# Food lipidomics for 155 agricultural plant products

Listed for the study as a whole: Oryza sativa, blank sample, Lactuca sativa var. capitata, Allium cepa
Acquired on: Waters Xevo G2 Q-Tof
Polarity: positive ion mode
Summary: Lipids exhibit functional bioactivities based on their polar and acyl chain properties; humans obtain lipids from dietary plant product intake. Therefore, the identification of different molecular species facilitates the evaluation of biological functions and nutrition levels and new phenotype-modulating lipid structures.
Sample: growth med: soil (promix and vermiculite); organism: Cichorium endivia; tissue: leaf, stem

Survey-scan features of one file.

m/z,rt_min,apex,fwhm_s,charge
149.023,9.49,8.3e2,10,-
279.160,9.49,7.5e2,1,-
695.472,9.49,4.7e2,3,-
167.031,9.49,3.7e2,4,-
975.880,9.49,3.5e2,4,1
719.446,9.49,3.5e2,1,-
872.575,9.49,1.1e3,7,-
327.301,9.49,5.7e2,3,-
846.838,9.49,4.8e2,2,-
674.476,9.49,3.8e2,2,-
935.866,9.49,3.4e2,2,-
714.500,9.50,1.4e3,3,-
712.492,9.50,9.7e2,5,-
547.520,9.50,8.6e2,3,-
1060.850,9.50,4.6e2,4,-
205.194,9.50,3.9e2,3,-
177.164,9.50,3.6e2,4,-
846.800,9.51,3.8e2,2,-
949.865,9.51,3.7e2,3,-
907.652,9.51,1.0e3,2,-
861.828,9.51,8.2e2,3,-
169.133,9.51,6.5e2,6,-
1390.310,9.51,4.6e2,3,-
118.085,9.51,4.1e2,4,-
548.508,9.51,3.6e2,4,-
338.349,9.51,3.3e2,5,-
831.797,9.51,3.0e2,4,-
909.645,9.52,1.1e3,4,1
562.539,9.52,7.4e2,6,-
824.730,9.52,6.7e2,3,-
327.308,9.52,5.2e2,3,-
575.504,9.52,3.6e2,4,-
562.528,9.53,8.3e2,5,1
909.854,9.53,5.1e2,2,-
908.657,9.53,5.5e2,5,-
873.576,9.53,3.3e2,6,-
694.637,9.54,3.6e2,2,-
716.511,9.54,7.3e2,4,-
149.019,9.54,7.1e2,2,-
862.815,9.54,5.7e2,2,-
